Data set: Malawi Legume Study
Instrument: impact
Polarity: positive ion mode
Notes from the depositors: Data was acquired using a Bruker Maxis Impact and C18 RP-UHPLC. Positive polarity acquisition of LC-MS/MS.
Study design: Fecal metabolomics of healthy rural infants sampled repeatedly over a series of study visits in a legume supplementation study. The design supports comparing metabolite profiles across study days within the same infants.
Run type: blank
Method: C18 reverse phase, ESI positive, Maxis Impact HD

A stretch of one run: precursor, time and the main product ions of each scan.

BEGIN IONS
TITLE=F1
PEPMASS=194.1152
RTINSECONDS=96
194.118 999
135.020 103
135.043 103
164.985 91
167.023 81
156.950 75
176.990 75
84.958 69
107.960 69
130.999 63
180.912 63
149.097 53
END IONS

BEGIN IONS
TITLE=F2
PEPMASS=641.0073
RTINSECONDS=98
640.999 999
602.023 956
475.996 269
298.704 252
444.085 252
473.947 252
242.990 243
285.949 235
430.275 235
596.749 235
601.316 235
254.933 226
470.884 226
477.989 226
END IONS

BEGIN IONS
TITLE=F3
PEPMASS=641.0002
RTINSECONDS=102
641.009 999
602.019 391
309.957 191
457.918 170
518.014 157
316.904 145
169.010 136
198.968 136
338.689 136
242.918 128
373.956 128
410.087 128
622.021 128
435.984 119
END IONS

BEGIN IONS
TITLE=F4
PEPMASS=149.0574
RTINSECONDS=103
149.059 999
131.971 57
88.016 53
114.016 43
99.000 31
END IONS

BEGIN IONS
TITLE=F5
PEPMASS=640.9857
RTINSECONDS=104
582.021 999
602.023 958
569.197 832
450.836 708
365.132 666
583.246 645
603.028 645
377.257 604
292.341 583
332.941 583
214.957 562
417.120 562
215.001 541
517.973 500
END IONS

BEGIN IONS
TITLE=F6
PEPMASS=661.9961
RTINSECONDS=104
622.031 999
540.009 131
477.994 123
641.008 101
245.944 97
252.903 82
197.011 75
269.939 75
602.012 75
246.931 73
543.178 73
621.953 73
320.081 71
318.954 69
END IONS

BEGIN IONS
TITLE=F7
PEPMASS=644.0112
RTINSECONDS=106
644.013 999
641.009 107
602.023 96
642.010 38
641.514 31
514.028 29
639.996 26
254.922 24
334.103 24
460.956 24
642.240 24
308.045 23
622.033 23
497.000 22
END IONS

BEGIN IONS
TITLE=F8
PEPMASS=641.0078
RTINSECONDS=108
641.009 999
602.020 606
546.868 279
316.927 224
204.975 207
617.970 191
601.978 186
205.956 164
339.130 153
562.005 153
622.036 153
270.918 147
405.171 147
478.978 147
END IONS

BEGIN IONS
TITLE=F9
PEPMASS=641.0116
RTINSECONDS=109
641.004 999
602.024 504
561.805 199
622.028 189
453.923 184
540.020 163
416.921 158
237.916 153
356.103 153
534.213 153
621.918 153
286.188 148
614.976 148
639.243 143
END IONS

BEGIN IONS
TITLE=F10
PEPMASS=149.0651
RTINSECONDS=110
105.032 999
138.005 633
88.014 483
107.046 466
122.020 400
95.051 383
88.962 366
132.008 350
130.007 333
END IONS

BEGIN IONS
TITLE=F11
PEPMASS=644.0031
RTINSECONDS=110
644.011 999
641.001 125
602.024 100
641.498 40
303.189 29
221.984 24
405.095 23
232.923 22
641.687 21
204.975 21
431.201 21
597.973 21
603.028 21
293.960 20
END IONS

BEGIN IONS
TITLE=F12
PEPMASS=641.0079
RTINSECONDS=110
641.004 999
602.039 309
317.994 185
393.959 181
601.985 181
637.983 171
540.008 162
603.024 162
201.013 152
269.916 152
522.942 152
331.220 147
455.983 147
580.651 147
END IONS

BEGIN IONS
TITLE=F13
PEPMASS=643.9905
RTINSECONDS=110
641.003 999
602.023 593
641.278 187
641.994 153
561.998 145
393.968 130
641.521 130
593.278 126
297.994 122
399.016 122
518.004 122
548.496 122
496.027 119
231.097 115
END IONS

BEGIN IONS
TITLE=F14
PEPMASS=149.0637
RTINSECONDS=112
105.035 999
128.023 176
119.001 128
97.009 95
117.000 90
125.006 81
99.002 76
END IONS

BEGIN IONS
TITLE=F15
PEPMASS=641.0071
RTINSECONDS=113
641.012 999
602.027 725
202.884 208
320.856 203
311.183 172
208.962 167
324.932 157
215.024 147
332.877 147
383.094 147
539.998 147
289.936 142
601.867 142
582.036 132
END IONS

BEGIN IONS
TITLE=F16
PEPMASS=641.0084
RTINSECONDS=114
641.000 999
602.016 325
508.503 103
563.537 89
519.300 86
232.921 83
242.934 83
229.081 80
622.032 78
555.233 75
267.938 69
455.991 69
487.882 69
309.954 67
END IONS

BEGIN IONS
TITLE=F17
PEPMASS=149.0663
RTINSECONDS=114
105.035 999
131.009 469
126.044 358
89.064 321
126.994 321
132.003 321
102.055 271
120.025 259
108.986 234
END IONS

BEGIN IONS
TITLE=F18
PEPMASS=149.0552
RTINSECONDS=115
105.035 999
130.004 369
127.987 250
END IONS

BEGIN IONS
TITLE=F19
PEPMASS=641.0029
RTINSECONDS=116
641.003 999
602.017 502
597.964 140
541.996 116
287.959 106
603.020 103
623.036 98
437.971 91
515.525 91
472.423 86
286.980 81
517.824 81
582.052 81
267.948 74
END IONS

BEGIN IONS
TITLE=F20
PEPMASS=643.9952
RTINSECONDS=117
641.011 999
602.033 465
204.975 230
637.970 202
368.922 155
442.011 150
496.992 150
622.039 150
641.515 150
297.850 141
246.916 136
331.206 136
274.989 131
308.175 131
END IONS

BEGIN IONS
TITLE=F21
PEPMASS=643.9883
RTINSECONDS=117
640.997 999
602.017 312
641.501 223
362.370 119
640.948 110
472.989 108
508.869 105
337.936 102
641.996 102
603.023 99
399.039 97
442.864 97
504.975 94
481.000 91
END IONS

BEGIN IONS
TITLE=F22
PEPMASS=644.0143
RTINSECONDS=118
644.011 999
641.009 202
602.028 135
641.497 63
373.964 44
642.013 33
368.889 27
418.830 25
380.764 24
565.667 24
324.009 23
525.887 23
641.274 23
229.155 22
END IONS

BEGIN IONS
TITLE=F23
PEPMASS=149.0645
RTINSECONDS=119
149.061 999
130.082 155
132.004 155
105.031 124
112.081 104
114.980 89
84.958 51
END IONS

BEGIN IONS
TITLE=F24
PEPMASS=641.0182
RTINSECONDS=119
602.022 999
115.043 168
376.311 146
277.960 142
507.121 142
448.993 139
603.032 139
636.252 131
183.022 128
90.977 124
541.506 113
605.620 109
338.999 106
537.631 106
END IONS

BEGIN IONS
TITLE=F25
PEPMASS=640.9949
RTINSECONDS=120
602.025 999
351.967 355
558.027 271
622.034 271
477.997 210
455.997 182
393.987 173
293.977 163
499.989 163
617.966 159
313.977 154
458.998 149
229.134 145
133.104 140
END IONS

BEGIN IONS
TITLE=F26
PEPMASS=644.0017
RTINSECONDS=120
644.008 999
602.022 133
641.004 109
641.524 37
640.932 28
288.928 26
517.995 26
562.009 26
229.927 24
576.083 24
605.018 24
641.910 24
266.052 23
289.949 23
END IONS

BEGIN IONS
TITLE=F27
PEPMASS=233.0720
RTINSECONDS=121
215.025 999
219.133 772
105.038 681
209.952 636
129.056 567
209.066 545
223.043 545
160.024 500
217.048 500
200.016 363
END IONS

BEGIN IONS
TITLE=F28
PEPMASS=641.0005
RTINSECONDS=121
641.008 999
602.020 415
622.059 154
149.013 149
481.280 149
311.918 140
438.970 140
561.011 140
562.013 140
370.956 131
637.975 131
306.990 126
370.921 126
547.221 126
END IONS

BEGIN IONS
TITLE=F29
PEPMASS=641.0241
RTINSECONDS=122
602.020 999
393.975 270
521.997 250
477.987 237
457.961 224
228.917 204
468.192 204
574.168 204
620.981 204
330.945 197
579.940 197
253.108 191
607.519 191
342.724 184
END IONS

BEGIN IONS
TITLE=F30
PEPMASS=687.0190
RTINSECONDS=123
622.029 999
149.016 603
624.026 449
377.021 414
641.009 378
602.009 260
596.117 213
341.236 189
444.936 189
477.988 189
526.019 189
623.035 189
298.859 183
375.985 183
END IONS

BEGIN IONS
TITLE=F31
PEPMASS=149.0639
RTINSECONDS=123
105.034 999
END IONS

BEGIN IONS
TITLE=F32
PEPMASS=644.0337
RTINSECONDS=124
641.001 999
602.025 552
603.020 216
641.505 132
455.993 116
582.030 108
391.882 102
611.997 102
641.084 102
415.017 100
290.923 94
266.911 89
311.952 89
315.947 89
END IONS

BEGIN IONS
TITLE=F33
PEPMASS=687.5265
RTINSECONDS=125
622.026 999
377.015 460
666.999 319
602.028 303
640.997 303
455.979 225
376.023 188
621.917 188
247.937 183
339.014 173
387.177 173
641.492 173
161.980 167
520.291 167
END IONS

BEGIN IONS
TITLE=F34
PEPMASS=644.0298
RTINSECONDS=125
641.004 999
602.020 865
641.509 443
603.024 324
518.008 193
521.998 180
299.952 147
597.960 131
640.385 116
348.387 110
291.939 104
642.011 104
642.488 104
317.999 101
END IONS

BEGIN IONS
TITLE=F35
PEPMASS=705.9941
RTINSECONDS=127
644.010 999
644.981 132
438.980 120
498.788 115
565.509 115
645.043 109
637.967 103
622.013 82
665.628 82
679.013 82
535.958 79
588.572 79
687.939 79
370.914 76
END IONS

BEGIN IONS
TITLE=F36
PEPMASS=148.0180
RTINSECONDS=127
148.016 999
125.039 767
120.028 731
130.086 678
105.031 589
127.027 535
88.955 392
103.036 392
106.004 303
END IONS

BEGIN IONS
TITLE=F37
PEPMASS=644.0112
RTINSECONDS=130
644.012 999
641.011 139
602.021 62
641.511 47
640.935 27
332.946 17
337.225 17
238.994 16
345.017 15
373.654 15
525.158 14
561.985 14
222.967 14
300.757 14
END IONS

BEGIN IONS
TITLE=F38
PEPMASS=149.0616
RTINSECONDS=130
149.060 999
105.034 118
122.022 68
130.088 63
END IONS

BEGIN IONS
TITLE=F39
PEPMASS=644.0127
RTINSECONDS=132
644.010 999
641.004 186
602.018 67
642.010 42
641.501 35
637.972 17
639.336 17
442.429 16
582.005 16
393.962 16
623.205 15
334.742 15
642.489 15
158.926 15
END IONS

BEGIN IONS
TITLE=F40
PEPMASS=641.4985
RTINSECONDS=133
602.025 999
641.501 409
435.984 278
617.981 252
248.928 202
420.814 177
638.822 177
571.491 161
195.179 156
295.966 156
395.018 151
522.007 146
540.009 146
253.944 141
END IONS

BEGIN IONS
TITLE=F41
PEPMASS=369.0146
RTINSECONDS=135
247.933 999
220.939 775
118.000 754
333.196 754
348.995 693
246.929 673
288.721 673
350.007 673
232.988 652
360.009 652
131.044 591
243.938 591
252.918 571
280.939 530
END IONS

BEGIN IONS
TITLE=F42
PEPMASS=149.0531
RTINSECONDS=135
105.035 999
121.041 260
126.032 236
135.025 220
130.967 212
88.954 189
122.016 173
END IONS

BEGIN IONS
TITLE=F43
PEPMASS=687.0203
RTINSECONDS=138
622.024 999
377.020 288
667.007 279
602.017 220
624.062 194
640.997 189
316.948 185
621.967 180
641.502 171
393.962 162
523.745 158
376.755 153
540.007 149
555.837 144
END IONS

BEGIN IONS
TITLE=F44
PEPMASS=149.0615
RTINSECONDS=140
149.059 999
105.035 212
88.956 87
132.003 78
130.006 76
102.091 69
121.025 62
96.050 60
106.034 53
122.064 53
120.027 48
130.087 46
99.003 37
END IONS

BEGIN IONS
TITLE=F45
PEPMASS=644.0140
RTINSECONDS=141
644.013 999
641.006 229
602.013 69
641.521 61
622.022 33
595.177 26
597.233 23
229.033 23
378.400 23
358.824 22
369.179 22
412.894 21
168.003 20
470.690 20
END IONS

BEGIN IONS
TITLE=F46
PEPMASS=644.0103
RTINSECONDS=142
644.012 999
603.030 198
602.027 154
641.011 148
622.024 122
641.508 112
583.024 86
432.065 76
642.021 74
267.949 67
539.012 67
564.288 67
621.140 67
407.965 65
END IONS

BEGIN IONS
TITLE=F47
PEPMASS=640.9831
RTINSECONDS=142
602.021 999
622.033 571
310.859 461
638.007 439
562.006 417
520.004 406
450.427 395
319.222 362
464.465 362
172.066 351
477.989 351
287.034 329
360.104 329
415.061 329
END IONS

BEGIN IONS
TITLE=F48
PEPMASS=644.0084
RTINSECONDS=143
644.011 999
641.508 149
602.020 134
641.004 87
637.989 58
603.018 50
582.009 43
580.477 42
261.945 41
507.144 40
598.975 40
197.138 39
567.101 34
642.286 34
END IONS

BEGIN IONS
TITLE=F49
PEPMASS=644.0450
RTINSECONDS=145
640.998 999
641.500 495
602.020 233
330.882 182
642.001 165
173.010 134
623.915 117
396.099 114
595.033 114
620.785 105
475.686 102
542.978 100
639.979 100
285.866 97
END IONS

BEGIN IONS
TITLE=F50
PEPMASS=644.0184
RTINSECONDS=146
644.015 999
641.501 182
641.011 150
602.027 147
224.996 55
584.793 47
361.777 38
454.157 38
540.002 38
603.028 37
640.942 36
332.966 35
524.185 35
528.269 34
END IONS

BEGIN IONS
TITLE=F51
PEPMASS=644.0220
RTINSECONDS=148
641.006 999
602.024 672
283.995 352
641.498 345
602.995 284
622.024 259
240.979 234
592.903 210
129.106 197
455.230 197
597.970 191
288.905 173
542.002 173
602.092 173
END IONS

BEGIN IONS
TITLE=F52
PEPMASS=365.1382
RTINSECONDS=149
365.136 999
355.216 115
163.028 100
122.071 96
99.043 87
136.073 84
297.201 84
187.113 81
337.217 81
339.211 78
100.120 65
155.098 65
363.213 65
105.072 62
END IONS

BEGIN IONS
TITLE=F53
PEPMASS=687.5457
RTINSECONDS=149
622.028 999
640.987 334
131.000 318
540.009 231
177.017 203
376.383 203
130.062 199
620.961 199
642.012 163
87.100 147
167.018 147
376.105 143
377.020 143
470.723 135
END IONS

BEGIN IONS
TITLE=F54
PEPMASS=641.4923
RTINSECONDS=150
602.023 999
511.459 586
601.960 303
603.032 248
403.888 241
470.985 220
582.120 220
598.894 220
550.993 207
210.126 193
385.018 193
555.025 193
539.034 186
326.213 179
END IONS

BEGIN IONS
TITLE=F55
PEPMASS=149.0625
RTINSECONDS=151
149.059 999
105.035 235
128.018 82
130.965 65
END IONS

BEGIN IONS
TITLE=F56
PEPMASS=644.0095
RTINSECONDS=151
644.011 999
641.007 207
602.025 77
641.501 57
617.962 39
367.820 25
332.948 24
361.840 23
540.044 21
443.086 20
288.934 19
398.336 19
637.988 19
398.960 18
END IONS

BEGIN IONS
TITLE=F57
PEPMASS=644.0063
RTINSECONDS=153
644.011 999
641.002 205
602.024 178
641.508 112
637.981 57
244.102 47
417.084 45
285.906 42
606.313 41
155.118 40
276.988 36
641.554 36
582.633 35
407.054 33
END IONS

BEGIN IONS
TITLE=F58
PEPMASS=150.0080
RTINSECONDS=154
97.013 999
118.032 999
99.004 874
146.025 874
105.034 718
107.083 718
126.974 656
131.023 625
141.028 500
END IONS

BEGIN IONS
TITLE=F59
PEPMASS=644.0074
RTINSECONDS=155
644.012 999
641.001 250
602.024 117
641.506 78
601.976 47
622.989 33
435.984 32
582.018 32
622.069 29
621.901 29
466.914 28
639.740 28
517.979 27
603.030 27
END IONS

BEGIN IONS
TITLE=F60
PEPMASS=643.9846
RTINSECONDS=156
641.003 999
602.022 582
476.007 185
562.023 181
582.026 177
393.664 173
622.021 153
439.256 142
476.460 134
487.481 134
641.505 134
419.392 130
591.326 130
641.341 130
END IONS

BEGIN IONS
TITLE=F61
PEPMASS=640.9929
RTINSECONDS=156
602.021 999
603.030 381
418.895 322
558.392 322
332.934 305
561.180 288
474.419 279
213.075 254
470.333 246
520.003 246
610.911 237
330.000 229
362.018 229
443.007 229
END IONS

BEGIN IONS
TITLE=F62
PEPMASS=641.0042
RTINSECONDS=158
641.005 999
602.023 769
603.020 354
455.982 239
637.992 186
189.140 172
629.554 168
362.176 159
562.015 150
244.927 141
364.887 141
537.213 137
639.337 137
254.062 133
END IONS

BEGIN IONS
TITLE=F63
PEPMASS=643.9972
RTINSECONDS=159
641.004 999
602.019 876
603.030 469
582.021 351
641.503 351
617.979 308
622.035 296
642.026 284
641.825 259
296.143 228
455.998 216
184.996 210
246.989 210
276.979 204
END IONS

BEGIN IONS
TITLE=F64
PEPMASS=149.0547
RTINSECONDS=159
105.032 999
97.006 478
END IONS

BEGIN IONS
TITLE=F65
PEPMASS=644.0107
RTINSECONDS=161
644.007 999
602.021 137
641.005 102
541.996 59
204.973 40
333.953 39
622.053 38
302.112 37
188.100 36
519.107 36
519.995 36
288.981 33
562.019 33
385.462 30
END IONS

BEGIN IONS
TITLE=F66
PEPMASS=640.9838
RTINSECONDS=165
602.023 999
476.045 205
86.097 200
582.028 200
270.018 190
242.079 184
512.199 184
240.139 174
306.017 169
537.992 169
331.959 164
499.995 164
491.729 159
476.569 154
END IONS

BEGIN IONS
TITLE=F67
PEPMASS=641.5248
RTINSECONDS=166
602.022 999
337.116 360
483.410 344
603.012 258
455.981 210
315.945 204
582.016 199
622.027 188
252.976 177
459.118 172
414.206 166
606.228 166
314.090 161
229.989 150
END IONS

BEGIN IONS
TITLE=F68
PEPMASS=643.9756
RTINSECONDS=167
641.009 999
641.503 443
602.017 349
642.005 176
455.996 146
562.007 146
540.012 132
290.913 115
640.170 115
329.908 108
385.225 108
575.269 108
543.510 105
328.976 102
END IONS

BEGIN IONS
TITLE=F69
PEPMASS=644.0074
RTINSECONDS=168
644.010 999
640.997 183
602.023 134
641.516 109
642.014 33
396.976 31
474.452 29
441.529 27
505.909 27
254.927 26
185.127 25
603.026 25
129.103 24
346.148 24
END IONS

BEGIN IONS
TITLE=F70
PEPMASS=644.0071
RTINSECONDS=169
644.009 999
640.997 186
602.028 160
641.493 54
583.302 51
149.951 47
637.277 41
373.963 39
631.021 36
253.187 35
235.079 34
637.789 33
523.903 31
602.988 31
END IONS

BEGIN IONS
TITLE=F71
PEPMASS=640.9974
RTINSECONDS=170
640.998 999
602.026 933
518.008 304
136.067 265
413.968 225
187.112 212
425.136 199
307.981 192
266.927 185
478.014 185
601.918 185
209.103 179
288.928 179
84.046 172
END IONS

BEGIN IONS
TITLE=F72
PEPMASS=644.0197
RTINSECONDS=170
644.011 999
640.999 137
602.024 118
641.503 97
642.004 86
518.004 54
641.233 49
366.902 45
472.879 44
603.025 38
487.097 33
505.939 33
603.883 33
415.250 31
END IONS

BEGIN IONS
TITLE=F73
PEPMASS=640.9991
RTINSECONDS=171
641.003 999
602.017 603
351.957 127
455.982 118
604.056 118
592.548 115
391.977 110
570.740 104
334.146 101
488.018 101
298.128 98
266.004 95
328.893 95
452.929 95
END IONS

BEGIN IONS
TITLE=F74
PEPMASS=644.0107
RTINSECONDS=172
644.009 999
641.008 350
641.497 114
602.003 73
582.019 60
642.008 60
214.129 34
509.387 30
401.094 29
518.008 29
622.085 29
382.948 28
533.011 28
213.085 26
END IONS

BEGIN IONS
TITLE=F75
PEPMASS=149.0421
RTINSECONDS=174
105.037 999
142.101 295
88.957 266
133.037 266
137.036 238
105.960 209
88.013 200
130.008 181
END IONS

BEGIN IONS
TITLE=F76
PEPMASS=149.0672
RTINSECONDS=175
105.032 999
122.020 805
146.027 311
99.006 247
127.001 226
124.976 204
129.952 204
END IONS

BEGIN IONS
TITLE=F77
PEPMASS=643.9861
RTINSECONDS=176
641.007 999
641.501 645
602.022 540
322.965 212
455.979 207
597.964 207
304.156 202
555.953 187
318.969 176
495.715 176
632.884 176
522.006 161
287.955 156
243.145 151
END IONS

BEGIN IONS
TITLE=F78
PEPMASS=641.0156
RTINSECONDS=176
602.017 999
160.086 298
518.010 270
617.978 243
426.049 229
483.461 229
291.100 222
314.947 215
562.874 215
588.989 215
551.924 208
603.019 208
622.002 201
206.969 194
END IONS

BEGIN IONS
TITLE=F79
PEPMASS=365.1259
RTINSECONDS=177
337.204 999
279.221 514
283.065 349
236.104 310
219.061 281
343.186 281
235.995 272
279.039 272
120.079 252
151.109 252
194.088 252
296.120 243
363.122 243
126.058 233
END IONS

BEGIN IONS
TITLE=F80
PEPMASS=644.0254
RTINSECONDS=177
602.024 999
641.004 927
641.500 618
640.893 316
343.191 287
219.027 266
597.953 266
506.124 259
398.773 230
577.494 230
582.011 230
639.689 223
516.801 216
627.975 216
END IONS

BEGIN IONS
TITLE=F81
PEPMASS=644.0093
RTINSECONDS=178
644.014 999
640.996 124
602.028 119
641.500 80
582.018 64
151.034 38
221.128 38
86.099 37
417.975 36
284.138 34
536.286 34
604.028 34
400.743 33
500.210 33
END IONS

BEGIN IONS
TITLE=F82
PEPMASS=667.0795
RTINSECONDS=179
622.030 999
623.035 203
540.008 168
602.014 104
337.095 91
558.009 88
298.931 71
326.066 69
581.504 69
664.373 69
155.045 67
294.936 67
369.889 67
622.990 67
END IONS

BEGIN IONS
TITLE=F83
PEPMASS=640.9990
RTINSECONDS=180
641.004 999
602.032 430
572.206 290
248.983 279
417.046 223
285.064 184
290.940 179
232.983 167
270.929 167
601.966 167
286.099 162
288.976 162
469.266 162
586.860 162
END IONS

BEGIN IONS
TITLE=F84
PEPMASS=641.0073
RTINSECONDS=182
641.004 999
602.014 641
622.043 224
305.248 194
603.016 194
501.926 179
476.369 174
207.946 169
637.992 169
635.551 164
239.111 159
512.136 159
607.566 159
335.143 154
END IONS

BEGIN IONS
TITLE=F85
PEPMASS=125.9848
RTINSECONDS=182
84.960 999
111.039 77
105.026 49
END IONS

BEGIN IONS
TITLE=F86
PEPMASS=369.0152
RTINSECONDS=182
247.928 999
243.937 934
129.107 847
339.212 847
361.884 825
86.099 739
334.137 739
264.108 717
191.965 630
311.951 608
106.046 586
277.223 586
286.930 586
288.988 586
END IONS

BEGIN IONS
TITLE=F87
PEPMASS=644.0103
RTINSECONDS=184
644.008 999
641.000 245
602.019 84
641.499 52
518.009 51
622.027 50
509.343 39
561.510 39
204.090 36
274.949 34
642.011 33
580.825 32
284.112 31
417.153 31
END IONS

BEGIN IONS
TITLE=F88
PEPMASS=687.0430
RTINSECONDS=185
622.034 999
397.032 706
602.010 596
612.016 454
641.007 454
262.950 404
399.154 383
129.114 353
243.941 353
482.556 353
146.062 343
297.087 343
319.195 343
169.102 333
END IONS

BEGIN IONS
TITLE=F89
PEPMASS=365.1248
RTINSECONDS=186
162.017 999
166.075 711
333.033 692
278.130 653
310.683 653
281.180 634
304.877 615
347.180 576
129.108 557
338.977 557
341.237 557
350.238 557
154.995 538
280.112 519
END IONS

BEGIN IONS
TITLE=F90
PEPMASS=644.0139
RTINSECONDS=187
644.008 999
641.003 128
602.022 99
641.504 98
129.059 28
622.023 26
239.079 25
193.102 24
502.005 24
242.932 23
271.982 23
443.540 23
350.174 22
581.134 22
END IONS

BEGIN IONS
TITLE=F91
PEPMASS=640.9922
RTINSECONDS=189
602.030 999
637.325 592
633.307 481
540.067 444
622.031 444
267.043 419
281.070 407
427.964 407
533.182 407
120.080 395
468.375 395
638.855 382
548.141 370
296.893 358
END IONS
